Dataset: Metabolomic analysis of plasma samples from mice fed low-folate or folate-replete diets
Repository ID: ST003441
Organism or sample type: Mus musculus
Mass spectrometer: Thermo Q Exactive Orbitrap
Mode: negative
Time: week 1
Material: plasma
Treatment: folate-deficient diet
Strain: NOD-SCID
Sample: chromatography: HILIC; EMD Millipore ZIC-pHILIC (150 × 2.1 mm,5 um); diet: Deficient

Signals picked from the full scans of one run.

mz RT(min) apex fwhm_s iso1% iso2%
330.903 10.77 1.1e5 5 - -
201.052 10.77 1.1e5 8 - -
294.881 10.77 6.3e4 4 - -
421.040 10.77 5.9e4 5 - -
158.944 10.77 5.6e4 7 - -
390.869 10.77 5.0e4 5 - -
167.998 10.77 4.8e4 8 - -
235.914 10.77 4.8e4 8 - -
323.063 10.77 4.2e4 18 - -
355.089 10.77 4.0e4 44 - -
219.063 10.77 3.8e4 5 - -
372.119 10.77 3.7e4 5 - -
217.120 10.77 3.5e4 9 - -
401.059 10.77 3.5e4 5 - -
330.954 10.78 1.6e5 6 - -
259.013 10.78 1.4e5 11 - -
336.994 10.78 5.9e4 7 - -
98.398 10.78 4.9e4 9 - -
325.079 10.78 4.3e4 11 - -
884.542 10.78 3.9e4 22 - -
110.025 10.78 3.5e4 102 - -
332.892 10.78 3.3e4 9 - -
261.029 10.80 1.7e5 8 - -
326.989 10.80 1.2e5 8 - -
307.008 10.80 9.4e4 11 - -
410.920 10.80 5.1e4 6 - -
456.847 10.80 3.4e4 6 - -
394.847 10.82 2.7e5 27 12 16
288.997 10.82 1.2e5 12 - -
96.960 10.82 1.0e5 6 - -
255.913 10.82 9.1e4 34 - -
336.877 10.82 7.5e4 20 - -
298.025 10.82 6.7e4 15 - -
96.944 10.82 4.6e4 9 - -
296.983 10.84 7.3e4 9 - -
526.826 10.84 4.4e4 5 - -
314.994 10.84 4.3e4 9 - -
137.941 10.84 3.8e4 9 - -
125.900 10.86 4.1e5 99 - -
333.060 10.86 2.1e5 13 12 -
103.004 10.86 1.9e5 11 - -
196.951 10.86 1.4e5 11 - -
652.759 10.86 1.2e5 9 - -
335.880 10.86 1.1e5 18 - -
178.941 10.86 1.0e5 14 - -
554.781 10.86 6.7e4 11 - -
432.857 10.86 5.3e4 16 - -
302.052 10.86 5.0e4 19 - -
576.762 10.86 4.8e4 15 - -
139.007 10.88 2.9e5 16 - -
534.805 10.88 2.5e5 15 - -
474.814 10.88 2.0e5 16 - -
610.803 10.88 1.9e5 11 - -
390.901 10.88 1.6e5 12 - -
357.000 10.88 8.1e4 21 - -
504.012 10.88 6.6e4 15 - -
572.792 10.88 6.1e4 12 - -
563.283 10.88 4.5e4 13 - -
556.789 10.88 4.1e4 26 - -
291.013 10.88 4.1e4 16 - -
488.878 10.88 3.7e4 8 - -
732.725 10.88 3.3e4 8 - -
308.058 10.90 2.7e5 49 - -
330.880 10.90 1.2e5 20 - -
398.887 10.90 1.1e5 11 - -
196.895 10.90 1.1e5 15 - -
632.785 10.90 1.0e5 14 - -
630.821 10.90 5.1e4 11 - -
298.858 10.90 4.5e4 7 - -
674.743 10.90 4.4e4 15 - -
906.568 10.90 3.7e4 47 - -
259.023 10.92 3.7e5 19 - -
193.036 10.92 3.7e5 23 9 -
436.829 10.92 2.4e5 18 - -
163.025 10.92 1.5e5 21 - -
412.870 10.92 1.4e5 20 - -
221.061 10.92 9.7e4 12 - -
316.870 10.92 7.9e4 13 - -
197.013 10.92 7.2e4 20 - -
277.034 10.92 6.1e4 13 - -
518.821 10.92 6.0e4 23 - -
135.945 10.92 5.2e4 16 - -
538.819 10.92 4.7e4 13 - -
298.999 10.92 4.4e4 11 - -
419.012 10.92 4.3e4 18 - -
552.803 10.92 3.9e4 15 - -
202.933 10.92 3.6e4 23 - -
434.853 10.92 3.4e4 27 - -
670.741 10.92 3.3e4 7 - -
168.991 10.94 1.1e5 11 - -
510.861 10.94 9.8e4 14 - -
458.854 10.94 9.6e4 18 - -
654.766 10.94 5.7e4 19 - -
428.858 10.94 5.4e4 22 - -
296.896 10.94 5.2e4 20 - -
376.837 10.94 4.7e4 20 - -
983.533 10.94 4.5e4 32 52 -
316.910 10.94 4.2e4 13 - -
752.746 10.94 4.1e4 9 - -
550.779 10.94 3.8e4 21 - -
105.019 10.96 2.0e5 26 - -
454.840 10.96 1.8e5 29 - -
532.844 10.96 1.2e5 18 - -
360.877 10.96 7.8e4 22 - -
467.092 10.98 9.0e4 11 - -
194.943 10.98 6.7e4 12 - -
352.891 10.98 4.1e4 21 - -
241.218 10.98 3.5e4 41 - -
198.918 11.00 3.4e5 40 - -
238.977 11.00 2.9e5 11 - -
237.981 11.00 6.5e4 9 - -
406.036 11.00 6.4e4 23 - -
280.910 11.00 6.3e4 32 - -
318.878 11.00 4.2e4 29 - -
434.865 11.02 1.7e5 29 - -
316.955 11.02 1.6e5 13 - -
378.888 11.02 7.6e4 25 - -
72.993 11.02 4.2e4 12 - -
76.970 11.04 4.1e5 16 - -
71.014 11.04 1.6e5 12 - -
254.937 11.04 9.1e4 12 - -
275.022 11.04 8.0e4 7 - -
189.005 11.04 6.8e4 9 - -
496.796 11.04 6.1e4 30 - -
315.959 11.04 4.5e4 7 - -
574.799 11.04 4.4e4 12 - -
856.553 11.04 3.9e4 42 - -
394.932 11.04 3.6e4 7 - -
177.004 11.04 3.5e4 11 - -
277.145 11.04 3.3e4 64 - -
232.903 11.06 7.6e4 34 - -
272.948 11.06 6.7e4 11 - -
156.937 11.06 6.6e4 26 - -
252.974 11.06 4.1e4 9 - -
854.538 11.06 3.4e4 46 - -
133.012 11.08 2.5e5 9 - -
314.966 11.08 1.4e5 15 - -
289.034 11.08 8.6e4 12 - -
476.822 11.08 7.2e4 23 - -
136.950 11.08 5.1e4 70 - -
133.056 11.08 4.8e4 11 - -
438.854 11.08 4.3e4 32 - -
84.009 11.08 4.3e4 214 - -
166.041 11.08 3.4e4 120 - -
236.988 11.10 2.7e5 15 - -
235.992 11.10 6.4e4 13 - -
200.944 11.10 5.7e4 71 - -
313.970 11.10 4.8e4 12 - -
340.877 11.10 4.5e4 33 - -
308.100 11.10 3.6e4 7 - -
454.814 11.10 3.5e4 29 - -
882.569 11.12 6.9e4 27 - -
392.944 11.12 4.9e4 12 - -
250.145 11.12 4.7e4 174 - -
554.826 11.12 4.0e4 26 - -
450.839 11.14 3.5e4 34 - -
336.888 11.16 1.9e5 42 - -
356.862 11.16 1.8e5 30 - -
358.888 11.16 9.3e4 34 - -
256.911 11.16 5.9e4 34 - -
456.847 11.16 5.1e4 21 - -
434.815 11.16 4.2e4 16 - -
896.604 11.16 3.4e4 33 - -
424.050 11.18 1.4e5 19 - -
421.067 11.18 1.4e5 18 - -
175.947 11.18 7.8e4 41 - -
238.900 11.18 5.3e4 33 - -
335.158 11.18 5.2e4 12 - -
256.918 11.18 4.5e4 33 - -
258.992 11.18 3.8e4 19 - -
296.870 11.19 1.9e5 23 - -
216.917 11.19 3.8e4 49 - -
187.109 11.19 3.6e4 13 - -
374.848 11.21 1.8e5 14 13 -
307.152 11.21 1.3e5 11 - -
392.858 11.21 7.8e4 15 - -
237.903 11.21 6.4e4 35 - -
316.878 11.21 6.0e4 14 - -
356.899 11.21 4.6e4 43 - -
416.830 11.21 4.2e4 28 - -
276.896 11.23 1.3e5 33 - -
390.869 11.23 1.1e5 34 - -
235.914 11.23 1.0e5 43 - -
315.880 11.23 7.8e4 22 35 -
372.859 11.23 7.0e4 32 - -
313.891 11.23 7.0e4 41 - -
260.893 11.23 4.7e4 56 - -
203.068 11.23 3.6e4 13 - -
136.962 11.25 5.8e4 79 - -
294.906 11.25 5.4e4 32 - -
199.098 11.25 3.6e4 92 - -
118.952 11.27 1.4e5 54 - -
294.881 11.27 1.0e5 44 - -
352.862 11.27 3.8e4 27 - -
396.855 11.29 7.4e4 28 - -
261.008 11.29 6.6e4 12 - -
236.911 11.29 5.5e4 44 - -
227.093 11.29 3.7e4 27 - -
328.938 11.31 1.1e5 12 - -
203.104 11.31 1.1e5 9 - -
439.098 11.31 8.1e4 11 - -
289.116 11.31 7.5e4 9 - -
220.900 11.31 7.0e4 33 - -
390.955 11.31 6.9e4 12 - -
236.106 11.31 6.4e4 406 - -
229.047 11.31 4.9e4 18 - -
428.018 11.31 3.9e4 38 - -
232.131 11.33 6.5e4 19 - -
346.949 11.33 4.2e4 9 - -
215.057 11.33 3.8e4 44 - -
194.869 11.35 1.9e5 178 - -
388.967 11.35 1.7e5 15 - -
466.944 11.35 7.3e4 14 - -
317.100 11.35 6.4e4 11 - -
238.911 11.35 5.5e4 32 - -
152.928 11.35 5.1e4 74 - -
387.970 11.35 4.6e4 18 - -
217.036 11.35 4.2e4 14 - -
152.987 11.37 1.6e5 11 - -
338.888 11.37 9.1e4 66 - -
239.004 11.37 4.7e4 20 - -
380.870 11.37 4.1e4 22 - -
157.012 11.37 3.4e4 15 - -
326.975 11.39 3.3e4 12 - -
260.911 11.41 8.3e4 72 - -
310.989 11.41 8.1e4 15 - -
182.997 11.41 7.1e4 13 - -
228.997 11.41 6.3e4 13 - -
235.122 11.41 4.3e4 84 - -
278.921 11.41 4.2e4 46 - -
356.100 11.41 4.2e4 12 - -
403.148 11.43 4.7e4 9 - -
298.878 11.43 4.6e4 28 - -
312.892 11.45 4.0e5 43 - -
201.136 11.45 1.2e5 17 - -
262.963 11.45 4.9e4 14 - -
241.981 11.45 4.3e4 11 - -
176.020 11.45 4.2e4 11 - -
330.902 11.47 1.8e5 41 - -
96.977 11.47 1.4e5 90 - -
189.052 11.47 9.4e4 12 - -
408.880 11.47 6.1e4 34 - -
910.559 11.47 4.2e4 62 - -
104.035 11.47 3.8e4 13 - -
253.924 11.49 6.0e4 47 - -
225.008 11.49 5.2e4 14 - -
241.060 11.51 7.9e4 11 - -
357.000 11.51 4.9e4 9 - -
337.001 11.51 4.5e4 8 - -
833.524 11.51 4.4e4 55 - -
219.136 11.51 3.9e4 12 - -
329.125 11.51 3.3e4 73 - -
860.544 11.53 4.2e4 44 - -
272.089 11.53 3.9e4 9 - -
643.020 11.53 3.5e4 6 - -
766.545 11.53 3.5e4 72 - -
314.889 11.53 3.3e4 37 - -
309.081 11.53 3.3e4 45 - -
847.598 11.55 2.9e5 252 - -
861.557 11.55 1.7e5 70 48 -
523.058 11.55 1.5e5 11 18 -
98.398 11.55 9.7e4 80 - -
132.031 11.55 7.5e4 11 - -
911.570 11.55 4.9e4 44 - -
450.067 11.55 4.6e4 9 - -
447.064 11.57 2.7e5 12 14 -
545.042 11.57 7.2e4 11 - -
304.062 11.57 6.8e4 12 - -
175.036 11.57 5.7e4 9 - -
567.025 11.57 4.4e4 11 - -
699.500 11.57 4.2e4 68 - -
303.084 11.59 2.4e5 11 17 -
857.525 11.59 1.7e5 69 43 -
432.093 11.59 1.6e5 11 - -
554.139 11.59 1.3e5 11 - -
226.942 11.59 8.9e4 13 - -
469.046 11.59 5.8e4 13 - -
203.057 11.59 5.2e4 18 - -
246.063 11.59 4.1e4 12 - -
288.960 11.59 3.7e4 12 - -
485.995 11.59 3.5e4 13 - -
331.902 11.59 3.4e4 43 - -
306.077 11.61 1.3e5 49 - -
285.073 11.61 1.1e5 11 - -
98.510 11.61 4.8e4 73 - -
210.932 11.61 4.6e4 64 - -
184.986 11.63 4.2e5 19 - -
367.029 11.63 4.2e4 12 - -
275.089 11.65 2.3e5 9 14 -
913.586 11.65 4.4e4 70 - -
302.148 11.67 3.2e5 11 15 -
372.119 11.67 5.7e4 11 - -
390.042 11.67 4.7e4 12 - -
339.034 11.67 3.8e4 9 - -
372.067 11.67 3.7e4 11 - -
90.019 11.69 1.0e5 21 - -
296.123 11.69 6.6e4 11 - -
221.155 11.69 5.1e4 73 - -
863.566 11.69 4.1e4 40 - -
888.574 11.71 2.4e5 69 31 -
859.540 11.73 8.3e4 76 - -
883.539 11.73 8.1e4 70 - -
256.896 11.73 4.3e4 56 - -
214.940 11.73 3.7e4 64 - -
394.101 11.73 3.4e4 11 - -
293.892 11.75 3.3e4 51 - -
78.959 11.77 3.7e5 31 - -
351.058 11.77 2.5e5 12 18 -
209.031 11.77 1.2e5 13 - -
158.944 11.77 7.8e4 66 - -
118.999 11.77 7.7e4 12 - -
289.068 11.79 9.1e4 8 - -
271.058 11.79 5.5e4 10 - -
261.073 11.79 3.9e4 11 - -
260.126 11.80 1.8e5 11 - -
909.555 11.80 6.0e4 67 - -
884.544 11.80 4.2e4 70 - -
237.125 11.82 3.9e5 99 15 -
252.984 11.82 1.7e5 11 - -
330.961 11.82 7.1e4 11 - -
310.903 11.84 8.3e4 56 - -
251.987 11.84 4.7e4 11 - -
163.074 11.84 4.0e4 69 - -
146.046 11.86 2.0e5 10 - -
154.063 11.86 1.1e5 63 - -
190.036 11.86 5.5e4 8 - -
360.870 11.86 4.2e4 50 - -
286.913 11.86 3.6e4 63 - -
232.925 11.90 1.9e5 55 - -
208.935 11.90 1.2e5 65 - -
386.183 11.90 3.8e4 72 - -
154.948 11.92 4.7e5 50 - -
151.040 11.92 1.3e5 36 - -
174.955 11.92 6.9e4 45 - -
188.940 11.92 3.8e4 36 - -
155.947 11.94 4.7e4 46 - -
292.892 11.96 1.5e5 55 - -
224.916 11.96 5.8e4 42 - -
79.957 11.96 5.8e4 11 - -
136.008 11.98 1.0e5 14 - -
200.969 11.98 6.2e4 13 - -
187.025 11.98 5.8e4 11 - -
125.025 11.98 5.1e4 14 - -
286.014 11.98 5.1e4 63 - -
156.944 11.98 5.0e4 36 - -
252.979 11.98 3.4e4 6 - -
205.036 12.00 3.8e5 12 11 -
336.899 12.00 1.1e5 43 - -
381.204 12.00 5.5e4 76 - -
221.952 12.00 5.4e4 15 - -
112.937 12.00 4.6e4 14 - -
145.099 12.00 3.7e4 19 - -
342.136 12.00 3.3e4 80 - -
236.024 12.02 9.9e4 9 - -
173.958 12.02 9.6e4 38 - -
205.973 12.02 7.7e4 13 - -
168.982 12.02 7.4e4 11 - -
390.982 12.02 4.2e4 18 - -
76.970 12.04 4.3e5 93 - -
258.921 12.04 1.4e5 53 - -
166.975 12.04 1.0e5 11 - -
313.005 12.04 8.1e4 20 - -
120.013 12.04 3.3e4 20 - -
310.131 12.04 3.3e4 65 - -
308.073 12.06 2.2e5 12 22 -
633.131 12.06 1.6e5 11 23 -
199.966 12.06 7.8e4 13 - -
244.953 12.06 7.1e4 9 - -
655.112 12.06 5.5e4 12 - -
257.925 12.06 5.1e4 36 - -
236.922 12.06 3.5e4 40 - -
86.025 12.06 3.3e4 92 - -
305.070 12.08 2.4e5 11 31 -
639.138 12.08 1.4e5 11 - -
614.152 12.08 8.3e4 11 - -
298.914 12.08 5.1e4 42 - -
220.937 12.08 4.2e4 31 - -
661.119 12.08 4.0e4 12 - -
328.926 12.08 3.8e4 36 - -
228.932 12.08 3.3e4 30 - -
194.940 12.10 5.3e4 32 - -
616.154 12.10 4.7e4 11 - -
206.047 12.10 4.2e4 38 - -
134.973 12.10 3.8e4 38 - -
194.906 12.12 6.1e4 69 - -
276.932 12.12 5.4e4 46 - -
162.961 12.12 5.3e4 37 - -
221.183 12.12 3.5e4 54 - -
140.979 12.14 4.3e4 33 - -
340.932 12.16 1.2e5 8 - -
122.968 12.16 6.5e4 36 - -
288.950 12.18 4.1e5 10 - -
210.973 12.18 2.3e5 10 - -
270.939 12.18 1.0e5 10 - -
366.928 12.18 9.3e4 10 21 -
554.125 12.18 7.1e4 12 27 -
74.994 12.18 3.3e4 79 - -
262.954 12.20 8.3e4 8 - -
209.976 12.20 5.0e4 11 - -
289.950 12.20 4.7e4 8 - -
